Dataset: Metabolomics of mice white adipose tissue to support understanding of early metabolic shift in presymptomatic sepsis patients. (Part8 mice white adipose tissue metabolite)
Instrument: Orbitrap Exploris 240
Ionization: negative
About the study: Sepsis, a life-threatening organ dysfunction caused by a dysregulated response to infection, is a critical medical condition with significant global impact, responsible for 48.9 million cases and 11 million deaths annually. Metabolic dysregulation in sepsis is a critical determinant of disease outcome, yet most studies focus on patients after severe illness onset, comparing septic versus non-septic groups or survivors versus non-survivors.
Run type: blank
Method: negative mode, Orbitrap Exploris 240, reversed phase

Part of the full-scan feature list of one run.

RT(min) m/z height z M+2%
2.05 123.902 1.5e5 - -
2.09 102.949 2.4e5 - -
2.15 125.873 1.6e6 - -
2.15 137.899 4.7e5 - -
2.15 187.874 2.3e5 - -
2.15 189.871 1.5e5 - -
2.23 137.899 4.9e5 - -
2.24 125.873 1.6e6 1 65
2.24 161.850 2.6e5 - -
2.28 100.934 9.4e5 - -
2.28 207.837 7.7e5 - -
2.28 205.840 7.5e5 - -
2.28 129.936 4.9e5 - -
2.28 209.834 2.5e5 - -
2.28 144.923 2.4e5 - -
2.28 119.908 2.0e5 - -
2.28 173.926 1.9e5 - -
2.28 85.947 1.5e5 - -
2.28 197.808 1.4e5 - -
2.31 102.949 2.7e5 - -
2.32 137.899 5.2e5 - -
2.32 68.996 2.8e5 - -
2.39 102.949 2.5e5 - -
2.41 197.902 5.7e5 - -
2.43 127.870 1.1e6 - -
2.43 163.847 2.8e5 - -
2.44 135.902 1.7e6 - -
2.44 125.873 1.6e6 - -
2.44 137.899 5.2e5 - -
2.47 102.949 2.5e5 - -
2.52 100.934 2.8e5 - -
2.57 123.902 1.7e5 - -
2.61 102.949 2.9e5 - -
2.62 68.996 3.0e5 - -
2.68 123.902 1.6e5 - -
2.69 135.902 1.7e6 - -
2.69 127.870 1.0e6 - -
2.71 125.873 1.6e6 - -
2.77 102.949 2.6e5 - -
2.78 116.928 2.3e5 - -
2.83 102.949 2.7e5 - -
2.84 145.931 1.6e6 - -
2.86 116.928 2.4e5 - -
2.86 129.867 1.8e5 - -
2.89 68.996 3.1e5 - -
2.91 135.902 1.7e6 - -
2.92 125.873 1.6e6 - -
2.92 123.902 1.7e5 - -
2.94 68.996 3.0e5 - -
2.96 102.949 2.8e5 - -
3.03 125.873 1.5e6 - -
3.11 102.949 2.8e5 - -
3.19 135.902 1.7e6 - -
3.19 137.899 5.4e5 - -
3.19 129.867 1.7e5 - -
3.19 123.902 1.5e5 - -
3.21 125.873 1.6e6 - -
3.21 127.870 9.5e5 - -
3.21 123.878 1.3e5 - -
3.38 125.873 1.5e6 - -
3.43 102.949 2.9e5 - -
3.44 123.902 1.7e5 - -
3.49 129.936 2.3e5 - -
3.49 100.934 2.1e5 - -
3.57 137.899 4.9e5 - -
3.58 102.949 2.9e5 - -
3.62 68.996 3.0e5 - -
3.63 135.902 1.6e6 - -
3.63 125.873 1.5e6 - -
3.68 68.996 2.9e5 - -
3.69 125.873 1.5e6 - -
3.70 199.899 1.9e5 - -
3.72 127.870 9.5e5 - -
3.72 137.899 5.1e5 - -
3.72 123.902 1.7e5 - -
3.77 135.902 1.6e6 - -
3.78 127.870 9.8e5 - -
3.78 100.934 2.3e5 - -
3.90 100.934 5.7e5 - -
3.90 129.936 3.5e5 - -
3.90 116.928 2.6e5 - -
3.96 68.996 3.2e5 - -
3.98 132.868 4.0e5 - -
3.99 68.996 5.4e5 - -
4.01 353.060 2.3e5 - -
4.01 606.944 1.4e5 - -
4.01 399.065 1.3e5 1 -
4.03 380.224 2.4e6 1 3
4.03 145.931 2.3e6 - -
4.03 285.073 2.3e6 - -
4.03 426.230 1.4e6 1 4
4.03 286.081 5.9e5 1 7
4.03 241.083 5.0e5 - -
4.03 275.044 4.8e5 - -
4.03 521.382 3.9e5 1 -
4.03 494.217 3.7e5 1 -
4.03 331.078 3.4e5 1 -
4.03 276.052 3.3e5 1 29
4.03 336.235 3.3e5 1 -
4.03 444.011 2.6e5 1 9
4.03 370.196 2.5e5 1 28
4.03 294.088 1.9e5 - -
4.03 448.212 1.6e5 1 -
4.03 231.054 1.6e5 - -
4.03 283.077 1.5e5 - -
4.03 277.041 1.5e5 - -
4.03 378.229 1.5e5 1 -
4.03 265.015 1.2e5 - -
4.04 379.218 6.9e5 - -
4.04 68.996 5.8e5 - -
4.04 425.224 4.3e5 - -
4.04 520.375 1.5e5 - -
4.05 284.066 3.5e5 - -
4.05 102.949 3.4e5 - -
4.05 126.881 1.9e5 - -
4.05 378.212 1.3e5 - -
4.12 199.899 1.8e5 - -
4.12 187.873 1.7e5 - -
4.12 153.912 1.7e5 - -
4.14 125.873 1.6e6 - -
4.14 217.866 1.2e6 - -
4.14 127.870 9.6e5 - -
4.14 137.899 6.2e5 - -
4.14 197.902 5.8e5 - -
4.14 100.934 2.3e5 - -
4.14 129.936 2.3e5 - -
4.14 219.863 2.1e5 - -
4.14 123.902 1.9e5 - -
4.17 135.902 2.0e6 - -
4.18 227.894 8.0e5 1 -
4.18 223.902 1.5e5 - -
4.18 511.793 1.4e5 - -
4.18 656.715 1.4e5 1 13
4.20 225.897 2.5e6 - -
4.23 89.024 2.8e5 1 -
4.28 125.873 1.2e6 - -
4.31 132.868 4.4e5 - -
4.31 136.863 1.5e5 - -
4.39 293.885 1.2e5 - -
4.43 102.949 3.5e5 - -
4.57 123.902 1.6e5 - -
4.64 126.881 1.7e5 - -
4.72 68.996 4.9e5 - -
4.76 102.949 2.8e5 - -
4.82 207.837 6.7e5 1 33
4.82 205.840 6.7e5 - -
4.82 161.850 2.6e5 - -
4.82 163.847 2.5e5 - -
4.83 213.873 1.3e5 - -
4.91 102.949 3.2e5 - -
4.92 68.996 4.8e5 - -
4.94 125.873 1.7e6 - -
4.94 127.870 1.1e6 - -
4.94 100.934 3.6e5 - -
4.94 129.867 1.7e5 - -
4.94 116.928 1.6e5 - -
4.94 144.923 1.4e5 - -
5.04 102.949 3.1e5 - -
5.08 219.845 2.6e5 - -
5.12 238.875 1.5e5 - -
5.13 221.842 1.7e5 - -
5.14 68.996 4.9e5 - -
5.14 102.949 3.5e5 - -
5.17 326.830 1.9e5 - -
5.20 102.949 3.2e5 - -
5.31 187.861 1.2e5 - -
5.35 125.873 1.2e6 - -
5.35 102.949 3.4e5 - -
5.35 229.874 2.8e5 - -
5.36 239.903 1.9e5 - -
5.39 180.900 3.3e5 - -
5.44 215.868 1.9e6 1 -
5.44 125.873 1.5e6 - -
5.44 127.870 9.7e5 - -
5.44 211.918 3.5e5 - -
5.44 129.936 2.2e5 - -
5.44 201.889 1.4e5 - -
5.47 336.859 3.8e5 1 -
5.47 102.949 3.4e5 - -
5.47 307.856 2.1e5 - -
5.48 137.899 6.1e5 - -
5.48 221.947 5.1e5 - -
5.48 177.957 2.3e5 - -
5.48 136.910 2.3e5 - -
5.48 123.902 1.7e5 - -
5.50 304.869 2.3e5 - -
5.51 273.055 6.4e5 1 -
5.52 444.168 7.7e6 1 6
5.52 490.174 4.7e6 1 5
5.52 172.122 4.5e6 1 -
5.52 617.297 4.2e6 1 6
5.52 231.932 3.2e6 - -
5.52 187.942 2.7e6 - -
5.52 68.996 1.6e6 - -
5.52 318.052 1.4e6 1 5
5.52 308.024 1.4e6 1 31
5.52 571.292 1.3e6 1 -
5.52 461.220 1.3e6 1 -
5.52 435.147 1.0e6 - -
5.52 297.995 9.4e5 1 59
5.52 434.140 9.1e5 - -
5.52 400.178 7.5e5 - -
5.52 607.269 7.3e5 - -
5.52 475.983 6.1e5 1 -
5.52 359.055 5.9e5 - -
5.52 685.285 5.4e5 - -
5.52 442.173 4.9e5 - -
5.52 513.163 3.6e5 1 14
5.52 437.144 3.4e5 - -
5.52 326.060 2.8e5 - -
5.52 89.024 2.8e5 - -
5.52 603.107 2.7e5 - -
5.52 436.135 2.6e5 - -
5.52 488.178 2.6e5 - -
5.52 447.177 2.6e5 - -
5.52 154.089 2.6e5 - -
5.52 188.941 2.3e5 - -
5.52 634.288 2.0e5 - -
5.52 386.039 1.7e5 - -
5.52 229.937 1.7e5 - -
5.52 591.107 1.5e5 - -
5.52 390.150 1.4e5 - -
5.52 185.947 1.3e5 - -
5.52 288.091 1.3e5 - -
5.52 458.153 1.2e5 - -
5.53 112.986 2.7e6 1 -
5.53 616.291 7.5e5 - -
5.53 232.931 3.1e5 1 -
5.53 171.116 2.7e5 - -
5.53 570.285 2.6e5 - -
5.53 480.145 1.6e5 - -
5.53 157.931 1.5e5 - -
5.53 240.109 1.2e5 - -
5.54 317.044 2.3e6 - -
5.54 443.162 1.0e6 - -
5.54 558.161 7.6e5 1 5
5.54 489.167 6.2e5 - -
5.54 512.156 4.0e5 - -
5.54 263.026 2.2e5 - -
5.54 316.038 2.0e5 - -
5.54 376.011 1.9e5 - -
5.54 321.001 1.9e5 - -
5.54 331.030 1.7e5 - -
5.54 457.146 1.4e5 - -
5.54 557.155 1.3e5 - -
5.54 463.983 1.3e5 1 -
5.54 335.042 1.3e5 - -
5.54 433.133 1.2e5 - -
5.55 307.016 6.9e5 - -
5.55 363.050 2.8e5 - -
5.55 385.032 2.4e5 - -
5.56 160.842 5.8e5 - -
5.56 162.839 5.3e5 - -
5.56 126.881 3.9e5 - -
5.56 170.871 3.3e5 - -
5.56 128.878 2.6e5 - -
5.56 172.868 2.3e5 - -
5.56 239.903 1.8e5 - -
5.56 164.836 1.7e5 - -
5.56 256.955 1.4e5 - -
5.57 178.978 9.2e5 - -
5.57 229.874 3.0e5 - -
5.57 170.833 1.8e5 - -
5.57 187.861 1.7e5 - -
5.57 189.858 1.3e5 - -
5.61 125.873 1.7e6 - -
5.61 217.866 1.2e6 - -
5.61 127.870 1.1e6 1 -
5.61 129.936 3.3e5 1 -
5.61 197.808 1.3e5 - -
5.64 207.931 3.2e5 - -
5.64 197.902 2.9e5 - -
5.67 187.873 1.3e5 - -
5.69 68.996 5.5e5 - -
5.70 219.845 2.8e5 - -
5.75 123.902 1.6e5 - -
5.76 102.949 3.3e5 - -
5.81 163.847 2.7e5 - -
5.86 102.949 3.2e5 - -
5.90 125.873 1.5e6 - -
5.90 68.996 6.7e5 - -
5.96 102.949 3.3e5 - -
6.06 102.949 3.2e5 - -
6.07 135.902 1.8e6 - -
6.09 125.873 1.6e6 1 62
6.11 68.996 6.6e5 - -
6.13 102.949 3.0e5 - -
6.22 68.996 7.4e5 - -
6.27 205.840 6.7e5 - -
6.31 301.914 3.0e5 - -
6.31 311.943 2.3e5 1 -
6.31 291.885 1.9e5 - -
6.31 303.912 1.8e5 - -
6.31 293.884 1.7e5 - -
6.33 209.834 2.3e5 - -
6.33 221.842 1.8e5 - -
6.35 68.996 7.2e5 - -
6.38 126.881 2.8e5 - -
6.45 215.869 1.9e6 1 -
6.45 100.934 1.1e6 - -
6.45 207.837 7.0e5 - -
6.45 161.850 2.7e5 - -
6.45 119.908 2.3e5 - -
6.45 129.867 1.8e5 - -
6.45 101.934 1.4e5 - -
6.45 142.914 1.3e5 - -
6.45 123.878 1.2e5 - -
6.54 125.873 1.7e6 - -
6.60 102.949 3.1e5 - -
6.62 125.873 1.6e6 - -
6.62 100.934 7.1e5 - -
6.62 219.863 2.1e5 - -
6.64 68.996 8.0e5 - -
6.69 279.905 1.4e5 - -
6.71 68.996 8.1e5 - -
6.78 127.870 9.0e5 - -
6.78 100.934 5.8e5 - -
6.81 102.949 2.9e5 - -
6.82 238.875 2.2e5 - -
6.85 186.114 3.8e5 - -
6.87 248.887 1.3e5 - -
6.88 185.845 1.8e5 - -
6.90 233.861 1.4e5 - -
6.91 289.141 1.4e5 - -
6.93 125.873 1.3e6 - -
6.93 148.879 2.1e5 - -
6.93 228.846 1.4e5 - -
6.95 100.934 6.6e5 - -
6.99 68.996 9.8e5 - -
7.01 173.082 3.1e5 - -
7.02 244.985 2.6e5 - -
7.04 183.848 2.4e5 - -
7.09 68.996 1.0e6 - -
7.09 100.934 9.9e5 - -
7.19 239.092 1.4e5 - -
7.24 298.943 8.1e5 - -
7.25 138.020 8.6e5 1 -
7.25 211.098 1.7e5 - -
7.25 183.005 1.3e5 - -
7.26 68.996 1.3e6 - -
7.27 309.963 2.0e5 - -
7.27 299.934 1.4e5 - -
7.28 187.098 3.1e6 1 -
7.28 332.020 1.2e5 - -
7.29 223.028 2.7e5 - -
7.29 339.956 2.2e5 - -
7.32 171.103 6.2e5 1 -
7.32 348.051 1.9e5 - -
7.32 338.023 1.6e5 - -
7.37 214.145 1.3e5 - -
7.38 344.219 5.3e5 1 -
7.38 334.190 3.1e5 1 36
7.38 298.214 2.9e5 - -
7.38 253.192 1.9e5 - -
7.39 412.207 1.4e6 1 -
7.39 361.209 7.9e5 1 -
7.40 385.961 2.7e5 1 -
7.40 236.096 2.0e5 - -
7.40 223.028 1.6e5 - -
7.40 375.933 1.3e5 - -
7.41 287.198 1.3e5 - -
7.43 309.102 2.3e5 - -
7.46 415.954 1.2e5 1 -
7.47 299.027 1.5e5 1 -
7.49 165.979 1.3e5 - -
7.50 201.113 2.9e5 - -
7.56 228.161 1.5e5 - -
7.59 250.976 3.1e5 - -
7.59 134.988 1.6e5 - -
7.64 309.102 2.1e5 - -
7.67 68.996 1.4e6 - -
7.68 299.198 1.5e5 - -
7.69 215.129 2.4e5 - -
7.72 242.176 1.4e6 1 -
7.72 387.099 2.1e5 - -
7.73 413.975 5.2e5 1 17
7.74 68.996 1.4e6 - -
7.74 281.027 1.3e5 - -
7.75 618.764 2.3e5 - -
7.76 476.776 1.9e5 - -
7.78 459.980 1.4e5 - -
7.83 383.982 1.6e6 1 10
7.83 373.953 5.7e5 1 39
7.83 396.959 1.4e5 - -
7.85 150.876 1.3e5 - -
7.96 68.996 1.3e6 - -
7.96 220.147 2.9e5 - -
7.96 426.074 2.1e5 - -
7.96 434.104 2.0e5 - -
7.96 529.075 1.6e5 - -
7.97 293.176 1.6e7 1 2
7.97 428.070 3.6e6 1 29
7.97 438.098 3.0e6 1 3
7.97 418.041 1.5e6 1 55
7.97 236.105 1.4e6 1 -
7.97 407.169 1.4e6 1 -
7.97 640.271 1.2e6 1 -
7.97 587.360 9.6e5 - -
7.97 221.155 8.3e5 1 -
7.97 451.076 7.0e5 1 -
